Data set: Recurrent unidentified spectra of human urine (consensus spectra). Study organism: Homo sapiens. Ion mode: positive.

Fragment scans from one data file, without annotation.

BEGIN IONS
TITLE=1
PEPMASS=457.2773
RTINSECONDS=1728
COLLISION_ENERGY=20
457.2767 999
441.3209 57
414.8019 64
396.7904 25
365.8276 44
347.8163 37
315.1790 133
133.0837 29
90.9743 27
80.9457 34
END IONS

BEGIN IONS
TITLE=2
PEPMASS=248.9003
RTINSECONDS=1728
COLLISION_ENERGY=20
248.9011 148
225.9152 82
225.8860 98
220.9058 115
205.0160 999
204.8732 133
193.1226 132
192.9109 103
179.0004 422
160.9898 115
END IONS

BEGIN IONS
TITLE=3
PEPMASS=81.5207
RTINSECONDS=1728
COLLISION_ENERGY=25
67.0418 49
63.9425 290
56.9649 999
54.0340 41
53.0387 43
END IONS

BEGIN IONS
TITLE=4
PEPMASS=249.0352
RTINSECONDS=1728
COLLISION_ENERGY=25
226.0188 792
225.9150 117
225.8859 160
207.9949 315
205.0156 160
198.0242 658
193.1224 220
192.9105 110
179.0003 120
164.0050 999
END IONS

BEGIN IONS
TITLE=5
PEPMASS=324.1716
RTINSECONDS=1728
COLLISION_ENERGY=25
324.1714 999
279.1134 18
278.8522 18
277.8538 25
260.8413 10
259.8807 8
259.8428 22
256.0146 8
252.1266 8
251.1187 12
END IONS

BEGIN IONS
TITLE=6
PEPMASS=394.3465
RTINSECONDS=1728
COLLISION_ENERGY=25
394.3467 999
371.7722 41
370.9161 22
244.8860 70
219.8754 48
201.8645 70
199.9998 33
148.0422 23
82.0646 22
79.0109 23
END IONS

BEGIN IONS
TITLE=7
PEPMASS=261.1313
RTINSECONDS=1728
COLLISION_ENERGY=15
261.1312 999
255.9192 5
237.9087 31
219.8982 7
END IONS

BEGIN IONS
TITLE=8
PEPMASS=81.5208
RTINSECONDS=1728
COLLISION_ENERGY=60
63.9424 999
56.9649 154
END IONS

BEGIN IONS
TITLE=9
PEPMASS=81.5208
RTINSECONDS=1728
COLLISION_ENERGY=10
79.0181 251
56.9650 999
END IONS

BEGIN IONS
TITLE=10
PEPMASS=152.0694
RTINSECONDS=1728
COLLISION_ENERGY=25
152.0695 783
138.9790 73
133.9737 105
116.9712 53
115.9635 163
111.0197 190
110.0595 999
100.0135 60
97.0092 481
88.0041 839
END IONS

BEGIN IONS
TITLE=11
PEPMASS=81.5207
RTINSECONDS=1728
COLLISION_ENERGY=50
67.0418 69
63.9425 999
56.9650 236
END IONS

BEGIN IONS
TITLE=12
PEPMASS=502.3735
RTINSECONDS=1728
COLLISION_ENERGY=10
502.3733 999
486.3504 61
485.3468 378
479.8138 21
478.8129 104
461.8027 128
460.8024 115
434.8022 26
359.2052 30
299.0601 25
END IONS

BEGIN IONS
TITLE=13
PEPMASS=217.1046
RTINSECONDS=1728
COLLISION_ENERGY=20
217.1048 999
END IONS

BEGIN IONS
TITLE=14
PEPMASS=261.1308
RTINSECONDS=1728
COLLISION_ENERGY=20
261.1311 999
237.9086 21
219.8979 5
END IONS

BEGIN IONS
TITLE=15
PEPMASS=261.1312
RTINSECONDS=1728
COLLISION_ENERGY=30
261.1311 999
255.9190 6
243.1166 6
237.9085 46
219.8979 10
207.8989 6
193.9186 8
175.9080 23
120.0808 7
84.9598 29
END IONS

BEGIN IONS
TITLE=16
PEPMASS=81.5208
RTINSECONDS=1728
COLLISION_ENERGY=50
67.0418 42
63.9425 999
56.9649 329
END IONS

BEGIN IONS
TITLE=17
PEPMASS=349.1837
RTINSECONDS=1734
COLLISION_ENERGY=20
349.1837 999
END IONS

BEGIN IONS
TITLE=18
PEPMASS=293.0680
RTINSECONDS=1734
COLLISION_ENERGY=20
293.0683 999
287.8830 90
269.8717 181
251.8991 139
251.8855 76
249.0426 263
242.8905 68
228.9137 142
205.0159 91
149.0235 202
END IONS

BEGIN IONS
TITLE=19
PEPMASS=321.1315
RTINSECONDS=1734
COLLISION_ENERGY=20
321.1318 999
292.8367 42
275.8534 76
274.8541 78
269.8977 45
257.8432 42
256.9091 67
256.8437 107
252.8737 45
250.8244 59
END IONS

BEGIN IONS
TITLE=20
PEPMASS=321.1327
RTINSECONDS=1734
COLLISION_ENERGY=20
321.1318 999
292.8364 57
277.8011 51
275.8539 68
274.8544 108
257.8429 64
256.9091 87
256.8947 41
256.8438 109
250.8234 50
END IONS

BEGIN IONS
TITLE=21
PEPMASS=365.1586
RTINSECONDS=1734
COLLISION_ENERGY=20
365.1577 999
341.8007 25
337.8032 21
311.8158 23
293.8065 18
234.9267 19
212.7964 20
197.8617 18
105.0549 14
90.9766 25
END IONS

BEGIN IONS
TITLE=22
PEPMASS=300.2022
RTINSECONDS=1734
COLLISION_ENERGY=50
208.8832 117
191.8805 174
181.8960 160
173.8698 88
163.8855 999
145.8748 103
111.8695 215
90.9479 141
84.9599 187
55.9346 105
END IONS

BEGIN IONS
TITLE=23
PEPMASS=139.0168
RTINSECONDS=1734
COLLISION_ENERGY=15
116.9712 44
113.9630 54
97.9910 67
56.9651 999
END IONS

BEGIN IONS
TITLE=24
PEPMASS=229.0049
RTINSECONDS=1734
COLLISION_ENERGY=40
168.9722 48
159.9884 61
158.9881 999
116.9666 64
115.9824 127
97.9581 65
84.9599 54
END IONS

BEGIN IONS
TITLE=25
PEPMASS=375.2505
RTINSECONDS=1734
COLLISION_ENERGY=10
375.2503 999
370.8687 8
352.8584 12
352.8316 10
351.8254 6
334.1583 8
333.8512 28
329.9065 8
315.8799 13
264.8718 6
END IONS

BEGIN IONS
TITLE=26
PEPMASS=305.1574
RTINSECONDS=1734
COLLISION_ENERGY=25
305.1573 999
259.8803 9
258.8825 25
240.8719 16
222.8987 5
222.8604 5
180.1023 19
166.0867 6
102.9702 5
84.9598 27
END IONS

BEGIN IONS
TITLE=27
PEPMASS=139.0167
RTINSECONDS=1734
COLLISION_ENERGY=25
122.0592 64
116.9712 68
113.9631 123
97.9910 63
72.9372 43
56.9652 999
END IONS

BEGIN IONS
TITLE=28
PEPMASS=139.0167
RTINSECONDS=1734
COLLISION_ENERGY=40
122.0593 73
116.9712 64
113.9631 100
98.9838 41
72.9372 48
56.9652 999
END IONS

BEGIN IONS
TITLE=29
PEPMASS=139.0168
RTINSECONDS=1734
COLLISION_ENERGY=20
122.0593 51
116.9712 74
113.9630 106
98.9838 41
97.9910 67
56.9652 999
END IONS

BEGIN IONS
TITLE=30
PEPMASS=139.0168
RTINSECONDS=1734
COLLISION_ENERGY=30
122.0592 48
116.9712 65
113.9630 107
97.9910 64
56.9652 999
END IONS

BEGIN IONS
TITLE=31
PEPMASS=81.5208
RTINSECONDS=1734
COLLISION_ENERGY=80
63.9425 999
56.9650 93
END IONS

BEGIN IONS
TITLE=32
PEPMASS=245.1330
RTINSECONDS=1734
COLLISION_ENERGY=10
245.1327 999
227.1832 11
227.1222 16
222.0190 11
221.9728 24
221.9311 54
220.9059 27
204.9673 20
203.9631 16
181.0976 16
END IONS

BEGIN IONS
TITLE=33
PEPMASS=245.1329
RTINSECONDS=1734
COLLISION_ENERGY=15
245.1327 999
227.1222 70
226.8754 26
221.9730 96
221.9311 62
220.9062 70
203.9624 87
202.8957 30
181.0976 35
117.0852 29
END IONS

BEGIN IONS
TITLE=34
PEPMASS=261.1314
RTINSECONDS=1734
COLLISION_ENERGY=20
261.1313 999
237.9088 13
END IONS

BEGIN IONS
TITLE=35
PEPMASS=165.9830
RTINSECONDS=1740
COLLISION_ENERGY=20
165.9822 127
143.0210 48
142.9783 410
142.9673 999
137.9872 41
124.9680 67
124.9566 76
120.0814 110
119.9624 71
115.9645 206
END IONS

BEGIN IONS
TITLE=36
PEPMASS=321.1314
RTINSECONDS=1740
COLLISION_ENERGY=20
321.1316 999
310.8465 43
297.8924 53
293.9004 49
292.8362 51
275.8538 72
274.8549 93
256.9090 78
256.8431 101
248.8078 50
END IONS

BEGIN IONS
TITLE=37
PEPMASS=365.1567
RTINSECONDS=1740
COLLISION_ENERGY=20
365.1581 999
341.9700 22
312.9793 23
295.8215 24
293.8064 37
250.9884 23
199.1047 13
171.8946 21
155.1488 20
114.8979 21
END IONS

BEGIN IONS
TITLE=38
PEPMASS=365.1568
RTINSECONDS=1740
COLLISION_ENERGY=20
365.1579 999
352.1579 21
308.1873 17
295.8222 35
293.8055 27
279.8508 19
222.1345 11
209.1780 11
184.0919 19
97.0063 12
END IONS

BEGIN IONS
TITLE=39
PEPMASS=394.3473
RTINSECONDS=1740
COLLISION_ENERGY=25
394.3473 999
371.7733 24
348.7280 17
311.3608 22
301.9951 20
300.7690 21
294.8714 20
253.2018 19
201.8651 21
161.9059 22
END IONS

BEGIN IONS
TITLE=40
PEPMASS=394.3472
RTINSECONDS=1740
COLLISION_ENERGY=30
394.3474 999
370.8700 21
347.9105 21
201.8651 21
126.1412 20
115.9127 25
57.8911 13
54.9937 14
END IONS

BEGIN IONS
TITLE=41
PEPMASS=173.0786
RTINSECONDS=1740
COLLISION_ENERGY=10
173.0786 999
167.9717 12
149.9612 15
149.9406 23
131.9300 10
END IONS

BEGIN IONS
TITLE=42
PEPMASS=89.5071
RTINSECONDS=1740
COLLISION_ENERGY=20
87.0043 999
77.9991 200
72.9374 105
71.9296 53
END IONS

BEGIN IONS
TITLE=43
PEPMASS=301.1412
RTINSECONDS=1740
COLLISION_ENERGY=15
301.1412 999
295.8917 57
284.1789 53
277.8801 53
277.8641 84
260.8887 71
259.8539 57
255.1743 66
236.8777 52
178.2259 47
END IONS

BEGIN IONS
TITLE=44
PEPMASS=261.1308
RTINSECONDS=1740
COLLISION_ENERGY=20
261.1311 999
237.9086 9
END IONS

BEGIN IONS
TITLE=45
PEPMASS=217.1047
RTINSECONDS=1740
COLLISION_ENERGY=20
217.1049 999
END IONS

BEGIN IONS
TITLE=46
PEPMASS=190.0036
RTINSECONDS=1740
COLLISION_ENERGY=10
190.0036 999
172.9881 28
171.9929 143
167.9829 60
166.9875 585
166.9431 120
149.9719 24
149.0230 28
148.9768 211
130.9661 27
END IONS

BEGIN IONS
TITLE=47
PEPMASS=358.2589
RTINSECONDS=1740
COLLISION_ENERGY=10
358.2588 999
341.3060 6
339.8966 25
334.8580 20
334.8074 15
316.8865 8
316.8472 16
316.7968 33
298.8769 16
END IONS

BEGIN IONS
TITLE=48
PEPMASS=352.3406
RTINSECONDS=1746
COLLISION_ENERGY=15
352.3400 629
329.3240 999
311.3135 89
145.1045 50
93.0368 103
91.0574 46
75.0262 55
END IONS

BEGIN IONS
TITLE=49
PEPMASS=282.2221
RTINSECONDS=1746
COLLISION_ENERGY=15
282.2219 999
259.8942 6
END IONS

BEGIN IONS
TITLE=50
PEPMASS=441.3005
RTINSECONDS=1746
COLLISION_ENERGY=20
441.2982 999
408.7662 20
347.2249 21
315.1578 31
212.0179 22
186.9319 27
176.9014 19
150.9297 21
145.9633 14
52.0561 20
END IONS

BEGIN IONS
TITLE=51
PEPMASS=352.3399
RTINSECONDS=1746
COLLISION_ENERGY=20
352.3394 370
329.3234 999
323.8291 89
311.3134 72
178.2249 67
114.0661 90
105.0729 62
93.0368 156
91.0575 65
75.0261 90
END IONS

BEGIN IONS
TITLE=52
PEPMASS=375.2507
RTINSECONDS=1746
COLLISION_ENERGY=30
375.2503 999
333.8516 45
303.8596 15
282.8822 13
264.8719 16
250.9378 14
249.1089 20
232.9272 22
90.9749 24
80.9460 16
END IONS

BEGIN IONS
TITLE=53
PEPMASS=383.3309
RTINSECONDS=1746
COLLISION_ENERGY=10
383.3310 999
236.9067 9
END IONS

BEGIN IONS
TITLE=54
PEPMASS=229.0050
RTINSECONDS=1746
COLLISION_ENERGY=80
158.9881 77
116.9663 999
115.9823 56
98.9558 78
80.9452 146
56.9650 78
END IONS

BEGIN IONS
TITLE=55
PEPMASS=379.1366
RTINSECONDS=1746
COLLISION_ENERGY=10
379.1364 999
355.7995 6
END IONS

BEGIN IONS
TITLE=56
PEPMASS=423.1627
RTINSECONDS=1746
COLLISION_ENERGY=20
423.1625 999
END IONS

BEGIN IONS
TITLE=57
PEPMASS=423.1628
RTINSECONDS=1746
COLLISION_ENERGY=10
423.1625 999
END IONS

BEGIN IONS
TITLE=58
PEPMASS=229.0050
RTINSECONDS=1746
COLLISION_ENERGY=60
208.9449 62
190.9344 85
158.9881 806
140.9774 45
116.9663 999
115.9823 158
98.9558 52
84.9598 53
80.9452 115
56.9649 87
END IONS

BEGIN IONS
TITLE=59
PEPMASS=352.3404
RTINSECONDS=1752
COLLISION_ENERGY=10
352.3401 999
343.3372 15
329.3239 357
323.8990 27
294.3541 15
284.8201 16
243.8233 15
125.8881 15
114.0666 17
END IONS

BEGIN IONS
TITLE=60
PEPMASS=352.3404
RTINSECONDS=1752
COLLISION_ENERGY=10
352.3404 999
345.8145 23
329.3239 341
263.9729 19
247.2262 27
178.2251 38
175.9109 20
152.0252 17
86.1180 23
END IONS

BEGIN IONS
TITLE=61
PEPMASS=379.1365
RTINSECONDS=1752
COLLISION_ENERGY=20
379.1363 999
378.1453 5
END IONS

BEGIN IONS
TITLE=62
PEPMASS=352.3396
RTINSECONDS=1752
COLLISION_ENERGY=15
352.3391 676
329.3462 43
329.3236 999
311.3130 73
105.0983 40
93.0367 105
75.0261 67
END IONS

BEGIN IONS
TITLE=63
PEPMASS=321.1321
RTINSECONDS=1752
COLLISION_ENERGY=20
321.1319 999
315.1820 41
303.2330 47
297.8691 43
274.8553 46
250.8232 42
249.9085 37
212.2394 39
183.0657 35
98.9844 57
END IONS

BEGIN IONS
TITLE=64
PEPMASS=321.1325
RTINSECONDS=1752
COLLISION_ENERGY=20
321.1316 999
297.8921 82
297.8677 75
292.8363 94
276.8042 54
274.8553 51
269.8975 50
256.8441 81
250.8243 58
98.9843 103
END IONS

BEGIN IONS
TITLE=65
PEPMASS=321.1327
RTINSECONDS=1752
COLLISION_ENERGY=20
321.1318 999
297.8913 27
297.8670 35
292.8358 36
279.8969 28
277.8022 25
269.8971 34
256.8439 30
255.8955 25
98.9843 30
END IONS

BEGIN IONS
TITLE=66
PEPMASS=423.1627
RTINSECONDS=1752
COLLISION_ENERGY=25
423.1625 999
365.1571 7
351.8136 6
END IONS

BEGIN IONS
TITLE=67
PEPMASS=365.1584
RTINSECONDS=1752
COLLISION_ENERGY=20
365.1581 999
357.2984 30
311.8166 46
293.8067 42
254.9426 25
245.0331 33
204.0276 37
180.9450 30
178.2249 66
147.1276 28
END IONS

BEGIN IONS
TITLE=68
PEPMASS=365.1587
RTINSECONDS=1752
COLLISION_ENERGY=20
365.1578 999
347.8191 33
323.3375 34
269.2722 30
126.1167 18
124.1301 31
118.9712 32
98.9854 19
END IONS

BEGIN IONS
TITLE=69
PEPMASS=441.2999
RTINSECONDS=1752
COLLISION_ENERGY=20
441.2981 999
367.4004 22
315.1576 31
269.2296 23
173.9603 15
140.8604 22
120.8317 23
110.9761 16
85.9057 21
75.0941 22
END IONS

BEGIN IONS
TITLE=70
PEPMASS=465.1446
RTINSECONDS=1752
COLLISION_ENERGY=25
465.1443 999
424.1092 22
321.0984 15
252.2088 15
251.8986 25
190.8089 17
178.2264 67
169.0542 18
70.0912 16
63.9828 16
END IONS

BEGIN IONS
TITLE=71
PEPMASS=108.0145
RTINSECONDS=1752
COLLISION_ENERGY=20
95.0114 117
88.9522 54
86.0062 999
85.0067 83
77.0011 80
70.9419 68
END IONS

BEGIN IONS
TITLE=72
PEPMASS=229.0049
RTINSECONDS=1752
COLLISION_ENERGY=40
190.9344 41
168.9724 52
158.9881 999
140.9775 46
116.9663 64
115.9823 114
END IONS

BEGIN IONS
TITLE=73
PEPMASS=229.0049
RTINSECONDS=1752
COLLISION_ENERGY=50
190.9344 82
158.9881 999
140.9775 56
116.9663 322
115.9823 149
80.9452 43
END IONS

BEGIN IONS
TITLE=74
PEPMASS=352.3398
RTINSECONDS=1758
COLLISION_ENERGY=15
352.3394 604
348.2943 61
329.3235 999
311.3127 103
212.1407 63
189.1671 62
145.1043 63
93.0368 84
91.0573 62
73.0468 75
END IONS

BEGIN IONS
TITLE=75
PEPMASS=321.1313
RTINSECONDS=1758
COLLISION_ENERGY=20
321.1316 999
310.8467 30
297.8695 30
292.8362 43
277.8011 25
269.8963 24
216.2521 24
178.2258 36
98.9841 31
64.0544 23
END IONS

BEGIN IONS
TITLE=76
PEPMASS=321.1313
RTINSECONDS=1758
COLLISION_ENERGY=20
321.1318 999
292.8363 66
278.8970 37
277.0959 38
276.8029 38
257.8433 41
257.2267 51
256.8439 37
140.9308 35
98.9844 59
END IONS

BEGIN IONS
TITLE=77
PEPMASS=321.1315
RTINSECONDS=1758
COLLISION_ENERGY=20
321.1317 999
303.2328 72
292.8360 99
277.0953 77
275.2379 52
274.8540 55
255.8954 54
123.1170 52
109.1012 60
98.9843 130
END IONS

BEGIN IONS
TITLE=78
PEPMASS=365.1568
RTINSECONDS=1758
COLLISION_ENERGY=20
365.1581 999
205.1965 22
196.9375 24
124.1461 16
116.1085 24
114.0992 27
END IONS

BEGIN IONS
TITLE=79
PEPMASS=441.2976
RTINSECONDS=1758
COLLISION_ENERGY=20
441.2977 999
391.9728 11
387.1087 10
383.9443 11
315.1571 13
180.9071 14
178.2258 41
112.8608 12
109.0284 11
53.9958 12
END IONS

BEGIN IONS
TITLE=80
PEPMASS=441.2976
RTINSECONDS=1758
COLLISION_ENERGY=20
441.2977 999
418.2044 12
387.1074 19
351.0433 12
315.1559 25
265.7942 10
188.1700 11
178.2142 26
134.8487 11
54.0460 11
END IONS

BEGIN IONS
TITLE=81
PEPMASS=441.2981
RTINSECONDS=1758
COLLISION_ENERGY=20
441.2983 999
338.0434 13
221.2214 24
218.0859 25
209.9158 24
178.2261 59
141.0091 25
118.8400 22
113.9382 24
66.0780 14
END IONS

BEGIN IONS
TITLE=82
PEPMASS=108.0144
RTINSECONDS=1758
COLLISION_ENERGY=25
95.0113 141
88.9522 50
86.0062 999
85.0067 58
77.0010 83
72.9372 71
70.9419 63
END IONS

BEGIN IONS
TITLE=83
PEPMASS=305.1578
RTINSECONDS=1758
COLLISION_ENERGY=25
305.1576 999
287.1269 12
271.8512 13
259.2422 43
253.8810 43
253.8410 17
235.8706 18
220.9066 13
191.8806 19
173.8699 18
END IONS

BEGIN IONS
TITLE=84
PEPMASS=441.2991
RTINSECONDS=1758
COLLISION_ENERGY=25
441.2983 999
384.7941 32
358.7644 30
318.3027 31
315.1586 46
300.1653 32
298.8642 28
256.7817 34
198.0451 37
134.0849 31
END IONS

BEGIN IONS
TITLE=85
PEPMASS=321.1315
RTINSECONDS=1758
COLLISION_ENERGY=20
321.1318 999
298.9023 14
293.9003 16
292.9002 19
289.7627 14
279.8948 14
255.8443 12
248.7464 12
189.8550 13
98.9842 18
END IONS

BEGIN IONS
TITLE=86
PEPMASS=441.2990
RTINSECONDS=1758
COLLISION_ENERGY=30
441.2984 999
315.1573 133
240.7399 57
185.0912 58
155.0607 31
140.8540 57
111.1347 28
92.9607 30
END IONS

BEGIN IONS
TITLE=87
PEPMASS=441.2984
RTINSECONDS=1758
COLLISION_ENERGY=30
441.2982 999
370.7661 66
329.1263 72
315.1573 144
299.8386 73
279.8861 67
176.0697 62
166.9398 69
148.0446 64
78.0667 64
END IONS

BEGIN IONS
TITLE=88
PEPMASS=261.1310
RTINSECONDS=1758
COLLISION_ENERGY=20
261.1312 999
237.9086 10
END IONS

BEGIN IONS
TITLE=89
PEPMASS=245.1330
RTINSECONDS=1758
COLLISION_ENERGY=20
245.1328 999
234.9006 42
227.1222 159
221.9314 29
220.9066 75
216.8912 81
202.8957 36
191.9271 19
181.0975 32
117.0854 67
END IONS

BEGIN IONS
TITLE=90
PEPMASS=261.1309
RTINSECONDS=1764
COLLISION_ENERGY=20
261.1311 999
237.9086 10
END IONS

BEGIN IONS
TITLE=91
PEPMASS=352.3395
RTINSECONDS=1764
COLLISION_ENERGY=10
352.3401 999
329.3243 352
314.8335 28
203.9378 25
170.0544 27
164.9421 25
144.0844 26
130.8429 27
65.9961 24
51.9251 27
END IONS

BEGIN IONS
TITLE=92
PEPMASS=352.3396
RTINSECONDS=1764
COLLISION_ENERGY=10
352.3394 999
329.3236 351
311.3137 31
267.3123 23
254.9200 26
243.0309 27
194.9194 23
178.2242 28
110.9889 27
103.1257 26
END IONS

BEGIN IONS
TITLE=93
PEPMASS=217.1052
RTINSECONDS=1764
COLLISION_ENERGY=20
217.1052 999
194.9439 9
173.0812 5
155.0707 8
74.0967 13
END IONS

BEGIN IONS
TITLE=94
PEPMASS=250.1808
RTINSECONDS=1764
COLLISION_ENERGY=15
250.1789 999
232.0757 136
227.9384 60
227.9264 44
226.9270 138
211.8817 40
208.9558 70
208.9444 52
81.0699 46
58.0654 996
END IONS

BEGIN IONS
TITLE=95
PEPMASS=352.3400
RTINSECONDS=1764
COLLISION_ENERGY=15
352.3397 544
329.3239 999
119.8645 40
114.0663 55
93.0367 79
75.0261 97
END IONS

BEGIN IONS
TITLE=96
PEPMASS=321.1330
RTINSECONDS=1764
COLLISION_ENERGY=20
321.1319 999
292.8359 34
277.0960 50
269.8963 33
257.2262 33
250.8247 43
217.9046 37
178.2260 81
98.9842 39
71.9985 32
END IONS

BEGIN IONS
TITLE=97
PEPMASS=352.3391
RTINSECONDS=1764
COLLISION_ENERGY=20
352.3404 239
329.3239 999
329.1774 73
145.1045 84
105.0732 117
97.1013 89
93.0369 369
91.0575 155
75.0262 176
73.0469 81
END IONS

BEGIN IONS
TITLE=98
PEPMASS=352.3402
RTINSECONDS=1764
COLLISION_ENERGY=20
352.3397 200
329.3235 999
329.1782 95
178.2278 160
119.0889 95
114.0665 252
93.0369 362
91.0574 145
75.0262 148
73.0468 115
END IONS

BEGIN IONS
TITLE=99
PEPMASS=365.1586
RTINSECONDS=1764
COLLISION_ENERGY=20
365.1579 999
340.0851 32
293.8057 58
282.0370 32
261.7920 33
75.9446 28
END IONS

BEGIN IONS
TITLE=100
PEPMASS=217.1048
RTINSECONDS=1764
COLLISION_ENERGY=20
217.1050 999
74.0967 5
END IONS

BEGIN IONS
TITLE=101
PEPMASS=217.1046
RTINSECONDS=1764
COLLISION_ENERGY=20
217.1048 999
194.9437 5
74.0967 6
END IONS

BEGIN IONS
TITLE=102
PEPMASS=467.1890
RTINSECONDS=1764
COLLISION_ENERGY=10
467.1887 999
END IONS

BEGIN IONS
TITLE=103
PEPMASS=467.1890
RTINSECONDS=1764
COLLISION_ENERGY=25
467.1887 999
END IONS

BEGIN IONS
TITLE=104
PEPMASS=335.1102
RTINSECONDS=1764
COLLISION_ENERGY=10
335.1096 999
307.9242 5
306.9167 13
293.8974 15
292.9259 6
275.8866 10
274.9493 20
149.0226 17
END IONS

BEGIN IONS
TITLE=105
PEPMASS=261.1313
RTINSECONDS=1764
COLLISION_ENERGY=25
261.1313 999
255.9193 7
243.1169 7
237.9087 33
217.1168 12
120.0809 5
84.9598 10
END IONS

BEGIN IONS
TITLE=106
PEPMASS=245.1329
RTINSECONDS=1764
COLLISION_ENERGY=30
245.1328 999
234.9012 57
227.1222 467
220.9063 43
216.8913 235
192.9113 48
188.8962 47
155.1010 44
117.0854 225
84.9598 44
END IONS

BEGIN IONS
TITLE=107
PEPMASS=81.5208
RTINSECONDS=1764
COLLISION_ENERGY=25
63.9425 42
56.9650 999
END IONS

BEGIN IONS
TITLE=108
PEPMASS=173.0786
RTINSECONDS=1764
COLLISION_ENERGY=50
124.9771 82
108.9584 231
108.9140 153
106.9666 105
90.9479 999
90.9034 691
72.9373 813
71.9295 83
67.9351 102
55.9346 88
END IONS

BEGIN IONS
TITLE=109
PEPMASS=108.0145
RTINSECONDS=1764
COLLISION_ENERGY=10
95.0114 97
88.9522 57
86.0063 999
85.0067 61
77.0011 131
72.9372 51
70.9419 53
END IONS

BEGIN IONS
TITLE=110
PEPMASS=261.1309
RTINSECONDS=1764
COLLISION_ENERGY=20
261.1311 999
237.9086 10
END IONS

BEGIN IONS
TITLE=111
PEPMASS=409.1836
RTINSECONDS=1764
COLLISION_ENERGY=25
409.1831 999
276.8840 10
END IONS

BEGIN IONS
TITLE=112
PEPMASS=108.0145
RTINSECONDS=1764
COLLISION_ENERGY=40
95.0114 118
88.9522 42
86.0063 999
85.0067 62
77.0011 81
72.9372 67
70.9419 73
END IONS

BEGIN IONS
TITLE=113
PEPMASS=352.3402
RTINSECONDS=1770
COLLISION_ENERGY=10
352.3401 999
329.3242 413
269.2686 29
216.9476 32
216.2680 32
178.2269 107
145.1726 35
119.9712 30
114.0661 41
93.0617 30
END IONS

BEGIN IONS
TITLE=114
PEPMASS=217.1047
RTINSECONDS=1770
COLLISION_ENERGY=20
217.1049 999
194.9437 5
74.0967 6
END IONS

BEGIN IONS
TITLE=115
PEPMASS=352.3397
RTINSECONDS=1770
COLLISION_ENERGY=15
352.3400 712
341.0072 49
329.3237 999
311.3130 78
178.2163 57
142.8846 51
114.0664 90
93.0368 86
73.0080 46
63.0214 51
END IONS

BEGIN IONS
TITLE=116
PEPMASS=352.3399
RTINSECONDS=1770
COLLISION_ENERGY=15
352.3396 616
329.3235 999
311.3132 57
93.0367 114
END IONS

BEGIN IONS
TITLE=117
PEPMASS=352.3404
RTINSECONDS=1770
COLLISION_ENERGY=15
352.3403 617
329.3239 999
311.3134 63
178.2249 83
114.0663 44
93.0367 83
75.0261 85
END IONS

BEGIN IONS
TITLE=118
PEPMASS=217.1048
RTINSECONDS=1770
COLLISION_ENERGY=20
217.1050 999
74.0967 5
END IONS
